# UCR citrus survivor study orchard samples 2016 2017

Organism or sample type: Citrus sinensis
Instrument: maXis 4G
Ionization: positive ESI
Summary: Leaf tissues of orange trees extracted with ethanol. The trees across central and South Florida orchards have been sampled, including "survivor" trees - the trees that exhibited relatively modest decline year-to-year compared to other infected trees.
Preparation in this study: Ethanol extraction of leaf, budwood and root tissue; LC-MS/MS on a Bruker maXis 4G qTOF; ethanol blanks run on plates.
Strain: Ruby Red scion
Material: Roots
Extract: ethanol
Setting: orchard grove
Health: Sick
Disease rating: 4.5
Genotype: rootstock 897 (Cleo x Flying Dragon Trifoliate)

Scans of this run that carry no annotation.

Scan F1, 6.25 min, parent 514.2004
strong (>30%): 272.092 286.121
medium (5-30%): 229.086 257.066 273.092 287.124
weak (<5%): 270.073 274.065 289.117 511.236

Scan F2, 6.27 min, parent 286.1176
strong (>30%): 229.086 242.079 266.070 271.086 273.068 283.091
medium (5-30%): 228.067 241.075 243.087 270.075

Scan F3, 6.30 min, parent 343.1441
strong (>30%): 222.090 343.145
medium (5-30%): 97.063 105.035 119.046 221.106 223.101 224.107 261.073 323.164

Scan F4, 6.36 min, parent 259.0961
strong (>30%): 259.098
medium (5-30%): 189.052 202.086 205.048 217.051 227.073 229.051 230.052 234.950 243.098

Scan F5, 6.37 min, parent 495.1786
strong (>30%): 267.099
medium (5-30%): 251.068 265.082 268.102
weak (<5%): 171.081 267.041 269.075 282.102 371.103 385.131

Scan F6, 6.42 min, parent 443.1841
strong (>30%): 199.112
medium (5-30%): 129.072 157.066 171.079 175.040 200.116 203.075 227.066 245.082 285.045

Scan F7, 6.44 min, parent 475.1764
strong (>30%): 175.038 203.069 245.081
medium (5-30%): 187.038 229.085 231.101 246.087 251.068 266.071 269.076

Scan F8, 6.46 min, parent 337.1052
strong (>30%): 337.104
medium (5-30%): 95.083 134.059 176.021 198.998 228.977 229.090 294.919 310.071 333.099

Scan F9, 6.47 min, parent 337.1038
strong (>30%): 337.102
medium (5-30%): 85.063 167.051 192.910 216.121 229.084 256.065 305.881 307.192 315.057

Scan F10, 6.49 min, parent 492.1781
strong (>30%): 251.065 492.178
medium (5-30%): 184.076 252.070 264.100 265.085 266.088 267.097
weak (<5%): 121.028 281.075

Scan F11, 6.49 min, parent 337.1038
strong (>30%): 337.104
medium (5-30%): 85.062 169.120 170.095 170.125 201.945 294.897 303.045 314.076 317.047

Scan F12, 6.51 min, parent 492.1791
strong (>30%): 251.067 265.083 492.180
medium (5-30%): 203.072 252.074 258.048 264.099 267.099 281.074 415.362

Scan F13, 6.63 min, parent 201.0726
strong (>30%): 178.057 187.065 201.072
medium (5-30%): 132.093 158.970 169.055 176.978 178.220 190.096 192.075

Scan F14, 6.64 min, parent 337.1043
strong (>30%): 337.103
medium (5-30%): 134.066 229.084 231.066 245.115 253.054 308.904 314.102 322.112 335.209

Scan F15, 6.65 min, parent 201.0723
strong (>30%): 178.058 187.061 201.073
medium (5-30%): 159.028 169.015 169.055 173.046 176.986 185.051 188.064

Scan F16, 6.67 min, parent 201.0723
strong (>30%): 178.057 187.063
medium (5-30%): 128.950 155.058 159.038 169.055 190.066 192.062 194.985 201.074

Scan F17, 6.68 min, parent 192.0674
strong (>30%): 178.057 187.059
medium (5-30%): 132.014 153.069 168.965 169.053 170.055 181.056 189.054 190.066

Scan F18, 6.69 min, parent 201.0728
strong (>30%): 121.104 131.046 176.971 178.057 187.064 190.070 192.069 201.073
medium (5-30%): 160.018 199.074

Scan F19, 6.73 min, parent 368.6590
strong (>30%): 201.136 214.078 255.070 264.075 273.081 345.096 346.151 350.236 357.146 357.656

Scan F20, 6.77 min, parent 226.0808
strong (>30%): 175.041 187.038 212.069
medium (5-30%): 115.055 145.069 154.079 159.042 187.077 203.064 224.084

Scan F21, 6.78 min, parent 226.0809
strong (>30%): 175.039 187.038 203.065 212.070 214.060
medium (5-30%): 131.048 147.044 155.083 159.041 224.079

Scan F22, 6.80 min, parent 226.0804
strong (>30%): 147.048 159.044 175.036 203.059 212.079 214.053
medium (5-30%): 131.046 168.055 201.049 201.947

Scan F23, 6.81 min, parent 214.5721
strong (>30%): 170.040 193.056 212.071
medium (5-30%): 113.096 125.988 143.997 161.040 195.047 203.064 207.066

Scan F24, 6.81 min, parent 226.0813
strong (>30%): 175.040 187.037
medium (5-30%): 123.117 131.046 145.063 159.037 165.070 185.055 208.072 215.080

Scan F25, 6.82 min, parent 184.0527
strong (>30%): 161.035 170.042
medium (5-30%): 97.968 141.959 143.024 152.032 162.033 170.217 178.006 179.045

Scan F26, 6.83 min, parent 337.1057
strong (>30%): 337.107
medium (5-30%): 229.084 314.088 321.077 335.127
weak (<5%): 174.023 201.055 307.060 310.072 314.933

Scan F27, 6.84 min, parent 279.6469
strong (>30%): 86.100 136.931 184.074 240.099 278.140
medium (5-30%): 161.989 173.016 259.056 271.150 278.062

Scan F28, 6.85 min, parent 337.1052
strong (>30%): 337.105
medium (5-30%): 166.050 199.041 229.082 230.934 302.978 314.090 316.093 319.095 335.132

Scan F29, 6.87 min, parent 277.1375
strong (>30%): 277.136
medium (5-30%): 95.086 147.031 149.012 156.036 167.022 217.039 219.023 266.071 275.068

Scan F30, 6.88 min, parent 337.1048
strong (>30%): 337.104
medium (5-30%): 107.085 229.086 241.076 308.933 312.925 314.089 318.038 335.055 335.125

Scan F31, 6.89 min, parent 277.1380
strong (>30%): 156.036 277.139
medium (5-30%): 97.028 131.002 229.085 243.104 257.968 264.067 266.075 275.071

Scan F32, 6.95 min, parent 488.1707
strong (>30%): 244.062 272.055 488.170
medium (5-30%): 189.055 245.064 273.060 274.071 470.158 471.180 472.181

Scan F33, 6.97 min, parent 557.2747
strong (>30%): 161.061 272.058 274.067 395.182 455.208 555.221 557.275
medium (5-30%): 175.074 229.086 393.213

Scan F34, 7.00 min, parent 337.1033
strong (>30%): 337.102
medium (5-30%): 151.030 175.038 229.082 249.107 305.119 306.095 312.910 312.935 335.083

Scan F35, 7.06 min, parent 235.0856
strong (>30%): 166.085 170.040 175.034 184.039 203.061 208.958 212.069 221.075 226.087 235.084

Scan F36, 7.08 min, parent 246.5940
strong (>30%): 131.048 189.053
medium (5-30%): 161.057 174.016 186.919 201.063 222.744 229.087 234.071 235.087

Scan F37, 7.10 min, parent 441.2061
strong (>30%): 189.054 319.096 438.352 441.205
medium (5-30%): 145.064 189.029 213.052 309.155 327.156 439.355

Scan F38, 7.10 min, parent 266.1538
strong (>30%): 180.082 181.088 196.111
medium (5-30%): 95.046 113.058 167.073 168.081 196.085 218.091 248.139

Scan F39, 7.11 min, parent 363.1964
strong (>30%): 143.013 243.171 363.197
medium (5-30%): 81.029 81.068 145.014 203.185 221.078 243.133 261.178

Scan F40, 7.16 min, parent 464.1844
strong (>30%): 265.082 464.185
medium (5-30%): 222.083 223.099 240.096 266.086
weak (<5%): 231.109 393.258 443.725 461.654

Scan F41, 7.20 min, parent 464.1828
strong (>30%): 265.075 464.182
medium (5-30%): 83.085 159.045 223.087 266.081 323.060 364.952 430.301 443.478

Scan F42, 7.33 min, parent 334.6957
strong (>30%): 147.116 195.055 314.184 314.684 323.186 324.188
medium (5-30%): 159.031 177.044 281.152 323.690

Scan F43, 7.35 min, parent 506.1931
strong (>30%): 264.100 265.084 506.194
medium (5-30%): 266.086 266.150 287.078 313.275 503.193 503.268 504.268

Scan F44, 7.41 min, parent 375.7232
strong (>30%): 147.119 177.041 195.053 314.182 323.191 323.689 332.194
medium (5-30%): 159.032 272.155 314.683

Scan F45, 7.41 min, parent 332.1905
strong (>30%): 98.976 149.060 159.033 177.046 195.054 314.186 323.188 323.686
medium (5-30%): 272.148 285.166

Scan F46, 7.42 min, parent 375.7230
strong (>30%): 195.054 314.185 314.680 323.186 323.696 332.191
medium (5-30%): 177.044 272.155 281.164 351.270

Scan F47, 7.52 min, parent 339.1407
strong (>30%): 337.108
medium (5-30%): 218.074 219.170 235.134 280.134 303.057 306.138 307.200 315.207 317.107

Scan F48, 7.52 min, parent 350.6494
strong (>30%): 177.040 195.054 218.068 223.073
medium (5-30%): 141.023 167.092 195.109 213.072 241.083 338.890

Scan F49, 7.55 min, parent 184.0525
strong (>30%): 97.970 141.959 161.036 170.040 179.045
medium (5-30%): 116.968 128.965 133.978 143.993 155.051

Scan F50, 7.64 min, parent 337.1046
strong (>30%): 337.104
medium (5-30%): 190.082 191.150 203.066 247.083 267.754 273.163 303.674 315.198 316.889

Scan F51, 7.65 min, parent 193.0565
strong (>30%): 135.054 161.036 170.038 179.046 184.052 193.053
medium (5-30%): 149.055 169.995 188.990 190.028

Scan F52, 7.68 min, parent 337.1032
strong (>30%): 337.104
medium (5-30%): 155.095 229.087 230.087 264.153 273.163 275.087 306.186 315.183 315.696

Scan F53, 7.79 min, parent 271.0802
strong (>30%): 262.077 271.080
medium (5-30%): 165.067 175.036 181.063 194.061 243.061 243.101 256.054 262.279

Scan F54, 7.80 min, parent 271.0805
strong (>30%): 262.074 271.079
medium (5-30%): 182.073 183.081 225.089 257.051 265.061
weak (<5%): 159.044 210.070 263.076

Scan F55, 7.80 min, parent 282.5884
strong (>30%): 262.077 271.080 280.087
medium (5-30%): 210.066 272.086
weak (<5%): 177.051 186.055 211.074 225.091 263.080

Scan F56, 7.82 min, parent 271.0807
strong (>30%): 262.075 271.080
medium (5-30%): 191.067 210.074 212.077
weak (<5%): 189.056 199.039 225.088 260.943 263.080

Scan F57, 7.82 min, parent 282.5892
strong (>30%): 262.075 271.081 280.086
medium (5-30%): 272.085
weak (<5%): 168.048 182.075 183.077 189.056 209.064 210.071

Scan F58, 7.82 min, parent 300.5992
strong (>30%): 262.076 271.081 280.087 289.091
medium (5-30%): 182.073 210.066
weak (<5%): 168.048 225.096 298.094 299.055

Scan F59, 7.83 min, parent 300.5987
strong (>30%): 271.080 280.086 289.092
medium (5-30%): 168.043 210.068 225.093 262.074 299.063
weak (<5%): 159.042 177.050

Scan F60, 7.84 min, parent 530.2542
strong (>30%): 189.055 485.198
medium (5-30%): 131.047 203.070 204.077 283.131 286.070 486.198 528.162 528.207
